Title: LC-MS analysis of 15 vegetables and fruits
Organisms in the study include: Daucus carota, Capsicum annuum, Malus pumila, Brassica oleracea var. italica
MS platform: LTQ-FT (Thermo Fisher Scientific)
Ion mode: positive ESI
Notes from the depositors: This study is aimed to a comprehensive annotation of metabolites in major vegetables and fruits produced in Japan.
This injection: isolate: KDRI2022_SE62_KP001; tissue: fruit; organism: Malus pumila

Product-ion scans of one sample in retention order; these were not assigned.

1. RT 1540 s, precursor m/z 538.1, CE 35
231.1, 696 / 306.1, 1069 / 317.1, 409 / 334.0, 10000 / 409.2, 6875 / 520.2, 994

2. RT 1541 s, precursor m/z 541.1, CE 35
179.1, 241 / 233.0, 748 / 234.1, 442 / 308.1, 1229 / 309.2, 902 / 318.1, 328 / 319.0, 489 / 335.4, 303 / 336.1, 3503 / 337.1, 2991 / 393.1, 251 / 394.2, 418 / 411.1, 10000 / 412.2, 9780 / 465.1, 1028 / 466.2, 1659 / 522.3, 509 / 523.2, 1085

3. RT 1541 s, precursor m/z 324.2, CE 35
212.1, 355 / 268.1, 10000

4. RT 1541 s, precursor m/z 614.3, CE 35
271.5, 1069 / 289.9, 1460 / 305.4, 3372 / 307.6, 1091 / 381.6, 2649 / 397.8, 646 / 408.0, 6768 / 410.3, 2539 / 427.0, 1493 / 485.1, 4651 / 506.1, 5005 / 524.8, 4778 / 548.1, 3911 / 549.4, 3438 / 551.2, 800 / 570.0, 10000 / 577.6, 466 / 595.9, 1251 / 597.0, 4114

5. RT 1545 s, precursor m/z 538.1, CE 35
231.1, 869 / 306.1, 1027 / 317.2, 444 / 334.0, 10000 / 409.0, 7520 / 520.1, 1067

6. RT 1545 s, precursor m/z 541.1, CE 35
179.0, 257 / 233.1, 390 / 308.1, 752 / 309.2, 808 / 318.1, 250 / 319.1, 314 / 336.1, 2086 / 337.1, 3337 / 393.1, 227 / 394.1, 405 / 411.1, 4836 / 412.2, 10000 / 448.2, 279 / 465.1, 350 / 466.2, 1617 / 523.1, 1371

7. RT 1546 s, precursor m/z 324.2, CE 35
212.0, 286 / 268.1, 10000

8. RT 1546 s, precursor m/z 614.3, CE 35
231.1, 1427 / 283.2, 2385 / 287.5, 2397 / 307.3, 3323 / 323.1, 3887 / 349.3, 4316 / 356.3, 2507 / 364.1, 1641 / 365.9, 4875 / 451.9, 4573 / 456.0, 1473 / 466.8, 1624 / 480.1, 2020 / 516.0, 1404 / 523.9, 2937 / 553.4, 6987 / 567.4, 2810 / 568.5, 8955 / 581.7, 4087 / 594.5, 4275 / 595.7, 10000 / 596.5, 2852

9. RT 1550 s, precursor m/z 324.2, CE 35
212.1, 333 / 268.1, 10000

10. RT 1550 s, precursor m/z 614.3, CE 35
265.0, 1777 / 298.2, 797 / 307.2, 5337 / 323.1, 4048 / 408.2, 4263 / 410.3, 680 / 426.1, 2424 / 440.4, 1584 / 443.2, 1383 / 444.2, 1711 / 449.3, 3328 / 452.4, 3259 / 465.2, 1223 / 482.1, 5024 / 503.8, 2512 / 518.0, 4658 / 551.2, 2683 / 570.0, 2206 / 570.6, 2876 / 578.0, 1326 / 595.1, 10000 / 598.8, 856

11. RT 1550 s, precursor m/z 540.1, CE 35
179.0, 231 / 233.1, 451 / 234.2, 222 / 235.1, 229 / 308.1, 1007 / 309.1, 667 / 310.1, 562 / 320.2, 353 / 336.1, 1625 / 337.0, 3003 / 338.1, 2908 / 394.2, 405 / 395.2, 325 / 411.1, 3628 / 412.1, 10000 / 413.1, 9072 / 449.2, 247 / 465.2, 317 / 466.2, 1471 / 467.2, 1312 / 523.2, 1055 / 524.2, 763

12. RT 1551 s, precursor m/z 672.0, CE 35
315.2, 1326 / 325.2, 2185 / 347.1, 2717 / 388.1, 1129 / 410.3, 2301 / 415.3, 1671 / 463.5, 1503 / 465.4, 1549 / 466.0, 1037 / 471.3, 607 / 491.1, 4622 / 493.9, 2402 / 507.1, 725 / 508.1, 1405 / 539.6, 1873 / 543.3, 10000 / 567.6, 2073 / 569.4, 7026 / 626.9, 5659 / 635.7, 1476 / 653.7, 1077 / 654.4, 1484

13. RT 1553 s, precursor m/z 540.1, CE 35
233.1, 348 / 308.2, 919 / 318.2, 237 / 319.1, 215 / 336.0, 3201 / 393.2, 485 / 411.2, 10000 / 447.1, 240 / 465.2, 1438 / 522.2, 770

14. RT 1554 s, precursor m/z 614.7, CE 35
215.0, 2277 / 232.7, 1471 / 303.1, 2783 / 304.8, 1962 / 318.3, 2222 / 347.0, 2203 / 408.2, 1493 / 409.2, 2113 / 452.2, 10000 / 456.0, 3582 / 466.3, 2500 / 469.0, 1724 / 479.2, 2927 / 483.0, 2559 / 485.2, 1721 / 506.9, 2324 / 531.0, 3235 / 539.4, 3391 / 560.2, 6162 / 591.4, 1564 / 597.8, 3591 / 602.4, 4814

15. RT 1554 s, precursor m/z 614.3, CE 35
235.2, 1970 / 307.6, 2269 / 323.3, 4668 / 406.1, 1643 / 408.0, 1543 / 415.5, 2216 / 423.5, 1631 / 433.9, 2384 / 465.0, 4563 / 466.1, 4644 / 467.2, 1683 / 480.1, 1675 / 484.8, 4773 / 485.4, 1725 / 489.9, 1492 / 493.9, 5879 / 516.0, 10000 / 522.7, 1748 / 568.1, 6548 / 569.0, 5034 / 596.6, 6763 / 602.0, 9380

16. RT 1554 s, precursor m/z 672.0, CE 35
226.0, 1074 / 302.3, 3120 / 374.6, 1157 / 392.0, 4590 / 406.3, 3296 / 407.9, 1004 / 463.2, 2019 / 465.3, 1416 / 466.0, 2421 / 468.0, 1235 / 472.4, 1530 / 490.9, 6289 / 492.3, 1355 / 525.0, 1292 / 543.3, 9009 / 567.5, 5078 / 597.3, 2296 / 622.7, 10000 / 635.2, 2529 / 638.2, 2333 / 650.0, 5835 / 654.4, 2886

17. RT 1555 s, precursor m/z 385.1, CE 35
259.0, 1126 / 264.4, 246 / 265.1, 314 / 276.9, 4080 / 282.4, 237 / 295.0, 6455 / 307.0, 418 / 319.0, 407 / 324.9, 2676 / 330.9, 307 / 336.9, 768 / 339.2, 420 / 349.0, 4031 / 367.0, 10000 / 376.3, 279

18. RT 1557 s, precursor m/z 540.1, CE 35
233.1, 477 / 308.2, 874 / 318.1, 259 / 319.0, 216 / 336.1, 3374 / 393.1, 338 / 411.1, 10000 / 447.2, 231 / 465.1, 1301 / 522.2, 757

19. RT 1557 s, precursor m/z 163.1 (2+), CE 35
84.9, 601 / 88.8, 1682 / 90.8, 298 / 96.9, 1245 / 99.0, 341 / 100.9, 479 / 102.8, 271 / 107.0, 4958 / 114.9, 1637 / 116.9, 8242 / 119.0, 358 / 121.0, 940 / 126.9, 1453 / 134.9, 3120 / 142.1, 206 / 144.9, 10000

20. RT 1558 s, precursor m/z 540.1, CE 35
179.1, 216 / 233.1, 370 / 308.1, 620 / 309.2, 613 / 310.1, 540 / 320.1, 316 / 321.1, 226 / 336.1, 1108 / 337.1, 1184 / 338.1, 3264 / 394.2, 218 / 395.2, 271 / 411.1, 2161 / 412.1, 5137 / 413.1, 10000 / 465.3, 287 / 466.1, 764 / 467.1, 1649 / 523.3, 662 / 524.1, 979

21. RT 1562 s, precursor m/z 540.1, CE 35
233.1, 512 / 308.2, 1142 / 318.1, 337 / 336.1, 3499 / 393.2, 423 / 411.1, 10000 / 465.1, 1506 / 522.2, 922

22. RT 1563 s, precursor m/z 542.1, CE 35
179.1, 271 / 215.4, 211 / 233.1, 356 / 235.2, 251 / 308.1, 855 / 309.0, 438 / 310.2, 689 / 320.1, 307 / 336.2, 1126 / 337.2, 1630 / 338.1, 3235 / 394.1, 225 / 395.2, 461 / 411.1, 2727 / 412.1, 5679 / 413.2, 10000 / 465.3, 291 / 466.1, 804 / 467.2, 1803 / 523.2, 610 / 524.3, 1141

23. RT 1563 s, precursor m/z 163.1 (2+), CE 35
84.9, 897 / 88.8, 1711 / 91.0, 287 / 96.8, 1071 / 100.9, 364 / 102.9, 459 / 106.9, 4988 / 115.0, 1189 / 117.0, 7407 / 119.0, 223 / 120.9, 678 / 126.9, 1237 / 133.2, 216 / 134.9, 3911 / 144.9, 10000

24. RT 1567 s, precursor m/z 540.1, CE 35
233.1, 547 / 308.1, 1103 / 309.2, 451 / 318.0, 237 / 319.1, 402 / 336.1, 3162 / 337.1, 1722 / 393.1, 371 / 394.2, 340 / 411.1, 10000 / 412.1, 5439 / 465.1, 1241 / 466.2, 1013 / 522.2, 525 / 523.2, 612

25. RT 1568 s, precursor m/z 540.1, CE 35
179.0, 295 / 233.0, 423 / 234.1, 206 / 308.1, 810 / 309.2, 603 / 310.1, 371 / 319.2, 204 / 320.3, 225 / 336.0, 1621 / 337.1, 2250 / 338.1, 2280 / 394.1, 493 / 395.2, 357 / 411.1, 3940 / 412.1, 10000 / 413.1, 9243 / 465.2, 406 / 466.2, 1586 / 467.2, 1423 / 523.1, 1085 / 524.2, 983

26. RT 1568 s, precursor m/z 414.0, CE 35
206.0, 451 / 251.2, 211 / 252.1, 532 / 294.1, 646 / 301.2, 391 / 305.7, 255 / 324.0, 10000 / 340.1, 280 / 367.3, 214 / 378.2, 284 / 395.3, 817 / 396.0, 2034 / 396.7, 241

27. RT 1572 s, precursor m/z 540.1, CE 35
178.9, 238 / 233.0, 453 / 308.1, 1172 / 309.2, 377 / 318.1, 298 / 319.1, 246 / 336.1, 2915 / 337.1, 1825 / 393.2, 373 / 394.2, 203 / 411.1, 10000 / 412.1, 5420 / 448.2, 202 / 465.2, 1145 / 466.2, 867 / 522.2, 596 / 523.2, 751

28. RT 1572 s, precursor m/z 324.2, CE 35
212.2, 336 / 268.1, 10000

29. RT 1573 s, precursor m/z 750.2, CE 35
291.1, 3572 / 344.6, 10000 / 456.2, 1508 / 544.0, 5493 / 550.6, 988 / 569.5, 3831 / 574.6, 8042 / 603.4, 2152 / 615.5, 7622 / 647.0, 3076 / 732.1, 2747

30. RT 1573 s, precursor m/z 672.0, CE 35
264.8, 2394 / 333.8, 2356 / 398.0, 2128 / 400.3, 1680 / 410.2, 1356 / 436.2, 3027 / 437.3, 3240 / 467.7, 2537 / 491.0, 2394 / 492.2, 1399 / 509.2, 3049 / 539.4, 9224 / 541.2, 1608 / 543.2, 10000 / 567.3, 6875 / 583.4, 3306 / 588.4, 1794 / 590.5, 5503 / 612.2, 1875 / 644.2, 2666 / 653.4, 4570 / 654.1, 1646

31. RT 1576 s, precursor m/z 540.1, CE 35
233.0, 436 / 234.1, 303 / 308.1, 739 / 309.1, 605 / 319.1, 325 / 320.0, 329 / 336.1, 2317 / 337.1, 2742 / 393.2, 300 / 394.1, 429 / 403.3, 205 / 411.1, 5166 / 412.2, 10000 / 465.2, 562 / 466.1, 1855 / 522.4, 215 / 523.2, 1329

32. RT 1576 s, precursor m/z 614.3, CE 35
184.2, 1768 / 233.1, 1403 / 338.1, 1832 / 408.0, 1846 / 411.0, 6230 / 432.0, 3328 / 434.4, 789 / 452.2, 8545 / 457.3, 1194 / 484.4, 911 / 485.9, 2549 / 509.4, 1537 / 510.8, 7427 / 524.0, 521 / 553.3, 1138 / 570.5, 1575 / 576.2, 6260 / 577.9, 5024 / 595.7, 10000

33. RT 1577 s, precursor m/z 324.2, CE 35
212.1, 287 / 268.1, 10000

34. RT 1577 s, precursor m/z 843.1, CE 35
548.9, 8335 / 634.8, 4700 / 645.0, 2473 / 681.1, 10000 / 695.3, 3669 / 723.2, 7852 / 799.1, 6748 / 800.8, 3560

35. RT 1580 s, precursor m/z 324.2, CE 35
212.0, 297 / 268.1, 10000

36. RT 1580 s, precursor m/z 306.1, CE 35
143.9, 10000

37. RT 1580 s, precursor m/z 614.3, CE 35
232.8, 2810 / 307.7, 1227 / 323.1, 2676 / 336.1, 6587 / 358.3, 1179 / 394.3, 1580 / 402.2, 3650 / 411.2, 10000 / 432.9, 1447 / 436.8, 4919 / 440.3, 1242 / 469.1, 1378 / 484.2, 1532 / 506.2, 2301 / 523.7, 1300 / 528.3, 2216 / 565.4, 5488 / 568.1, 3337 / 577.2, 7114 / 591.4, 3474 / 596.1, 5801 / 597.2, 1345

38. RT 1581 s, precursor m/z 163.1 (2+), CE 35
72.9, 244 / 84.8, 1339 / 88.9, 2759 / 90.9, 296 / 94.8, 233 / 96.9, 735 / 99.0, 316 / 100.9, 358 / 102.8, 363 / 104.9, 277 / 107.0, 5156 / 114.8, 1531 / 116.9, 8271 / 119.0, 346 / 121.0, 627 / 121.9, 268 / 127.0, 905 / 135.0, 4609 / 144.9, 10000

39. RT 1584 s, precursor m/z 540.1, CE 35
178.9, 227 / 233.0, 349 / 308.2, 1024 / 318.1, 354 / 319.1, 211 / 336.0, 3481 / 393.1, 340 / 411.1, 10000 / 465.1, 1489 / 522.2, 804

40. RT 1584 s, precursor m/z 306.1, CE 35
144.0, 10000

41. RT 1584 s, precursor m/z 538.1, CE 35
231.0, 682 / 306.1, 1084 / 317.1, 465 / 334.1, 10000 / 409.0, 7124 / 520.1, 970

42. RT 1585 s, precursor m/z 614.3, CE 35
178.9, 1121 / 230.8, 2455 / 332.0, 1243 / 336.2, 10000 / 367.3, 1726 / 375.3, 1757 / 402.2, 1346 / 410.2, 2351 / 411.3, 9175 / 416.4, 956 / 420.1, 2274 / 455.1, 1083 / 479.7, 1170 / 485.3, 4026 / 499.4, 1332 / 515.6, 1881 / 523.4, 1694 / 540.0, 2817 / 583.2, 1356 / 596.2, 3015 / 598.4, 2092 / 604.8, 2361

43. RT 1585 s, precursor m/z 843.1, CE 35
446.2, 1577 / 567.2, 4451 / 621.2, 1333 / 635.2, 1159 / 636.1, 5620 / 713.1, 4092 / 739.0, 10000

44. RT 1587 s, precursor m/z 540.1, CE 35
179.1, 206 / 233.1, 516 / 308.2, 1119 / 318.0, 272 / 335.2, 312 / 336.0, 3606 / 393.2, 339 / 411.1, 10000 / 465.2, 1300 / 522.2, 712

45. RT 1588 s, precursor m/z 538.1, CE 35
231.1, 551 / 306.0, 1136 / 317.0, 521 / 334.0, 10000 / 409.1, 6929 / 520.2, 1267

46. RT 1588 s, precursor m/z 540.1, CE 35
233.1, 226 / 235.0, 249 / 308.1, 566 / 309.2, 204 / 310.2, 552 / 320.1, 266 / 336.1, 640 / 337.1, 688 / 338.2, 2905 / 395.2, 364 / 411.2, 1237 / 412.2, 2725 / 413.1, 10000 / 449.2, 202 / 466.1, 299 / 467.1, 1526 / 523.2, 229 / 524.2, 952

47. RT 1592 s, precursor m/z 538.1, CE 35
231.1, 654 / 306.0, 1116 / 317.1, 440 / 334.0, 10000 / 409.0, 6831 / 520.3, 1124

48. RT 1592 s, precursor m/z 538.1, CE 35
233.1, 511 / 308.2, 942 / 318.1, 315 / 319.0, 226 / 334.1, 211 / 335.1, 343 / 336.1, 4094 / 393.2, 310 / 411.1, 10000 / 465.2, 1276 / 522.2, 955

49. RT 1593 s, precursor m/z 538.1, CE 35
231.1, 652 / 232.0, 215 / 306.0, 1113 / 307.1, 572 / 317.1, 482 / 334.0, 10000 / 335.0, 6060 / 409.1, 7212 / 410.1, 4917 / 520.3, 912 / 521.2, 865

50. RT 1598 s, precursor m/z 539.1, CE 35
231.0, 941 / 232.1, 331 / 306.0, 1155 / 307.1, 943 / 317.3, 457 / 318.1, 289 / 334.0, 10000 / 335.1, 8159 / 409.1, 7334 / 410.1, 8218 / 520.3, 639 / 521.3, 1558

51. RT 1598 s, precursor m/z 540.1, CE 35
179.0, 212 / 233.1, 318 / 234.1, 353 / 308.1, 795 / 309.1, 688 / 318.1, 294 / 319.1, 450 / 336.1, 2888 / 337.1, 3201 / 394.2, 343 / 411.2, 5068 / 412.1, 10000 / 465.2, 605 / 466.1, 1407 / 522.4, 258 / 523.3, 805

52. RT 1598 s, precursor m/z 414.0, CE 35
294.0, 710 / 301.2, 603 / 306.0, 476 / 324.0, 10000 / 354.2, 209 / 369.3, 263 / 378.0, 208 / 395.2, 297 / 395.9, 1599

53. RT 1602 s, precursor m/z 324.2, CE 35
212.0, 350 / 268.2, 10000

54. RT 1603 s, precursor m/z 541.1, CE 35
179.1, 350 / 233.1, 555 / 234.0, 342 / 308.1, 1058 / 309.1, 927 / 318.2, 224 / 319.0, 389 / 336.1, 3679 / 337.1, 3254 / 393.2, 497 / 394.1, 306 / 411.1, 9561 / 412.1, 10000 / 447.2, 237 / 465.1, 1107 / 466.1, 2061 / 522.1, 437 / 523.2, 1049

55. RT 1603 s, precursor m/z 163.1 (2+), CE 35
56.9, 202 / 84.9, 769 / 88.9, 1547 / 90.9, 561 / 93.0, 240 / 96.9, 487 / 99.0, 322 / 100.7, 472 / 107.0, 6553 / 114.8, 1566 / 116.8, 7847 / 118.9, 284 / 120.8, 570 / 121.6, 297 / 126.8, 1210 / 134.9, 4622 / 143.0, 221 / 144.9, 10000

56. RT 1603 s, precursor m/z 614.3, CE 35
232.0, 843 / 300.9, 1241 / 302.1, 592 / 336.2, 4385 / 337.3, 1471 / 352.3, 903 / 362.1, 622 / 393.4, 809 / 396.0, 731 / 411.2, 10000 / 431.1, 1404 / 438.4, 2378 / 443.1, 3018 / 448.0, 804 / 468.8, 2527 / 485.2, 4878 / 533.3, 1542 / 537.5, 1842 / 565.8, 1802 / 589.3, 822 / 596.2, 4597 / 597.1, 639

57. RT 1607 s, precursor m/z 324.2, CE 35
212.1, 328 / 268.1, 10000

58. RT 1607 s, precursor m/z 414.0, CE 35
294.0, 580 / 301.1, 507 / 324.1, 10000 / 354.1, 345 / 395.8, 1952

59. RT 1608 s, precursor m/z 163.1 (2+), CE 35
54.9, 214 / 84.8, 723 / 88.9, 1819 / 90.9, 466 / 96.9, 1132 / 100.9, 520 / 102.9, 328 / 104.9, 417 / 107.0, 7573 / 114.9, 1357 / 116.9, 6729 / 118.9, 212 / 121.0, 809 / 121.9, 214 / 127.0, 1404 / 130.8, 374 / 134.8, 4570 / 145.0, 10000

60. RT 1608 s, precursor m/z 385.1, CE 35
205.0, 245 / 259.0, 1411 / 264.8, 324 / 277.0, 4424 / 295.0, 8550 / 307.0, 732 / 325.0, 3335 / 337.0, 980 / 349.0, 5332 / 366.5, 1106 / 367.1, 10000

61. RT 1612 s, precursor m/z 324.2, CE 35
212.2, 345 / 268.1, 10000

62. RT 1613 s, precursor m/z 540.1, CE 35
179.0, 250 / 233.1, 283 / 234.1, 358 / 308.1, 513 / 309.1, 928 / 318.1, 226 / 319.1, 255 / 336.1, 2411 / 337.1, 2939 / 393.1, 297 / 394.3, 334 / 411.1, 4875 / 412.1, 10000 / 465.2, 433 / 466.1, 1832 / 523.3, 992

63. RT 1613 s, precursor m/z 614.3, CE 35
207.1, 1054 / 233.2, 2382 / 234.2, 878 / 290.3, 512 / 307.3, 4153 / 318.1, 1638 / 336.1, 2428 / 348.1, 597 / 381.2, 512 / 382.1, 646 / 398.3, 605 / 411.3, 10000 / 434.1, 2588 / 436.3, 2479 / 505.6, 764 / 523.1, 512 / 539.2, 767 / 573.0, 2446 / 583.4, 1592 / 591.2, 1672 / 596.3, 6099 / 597.0, 1327
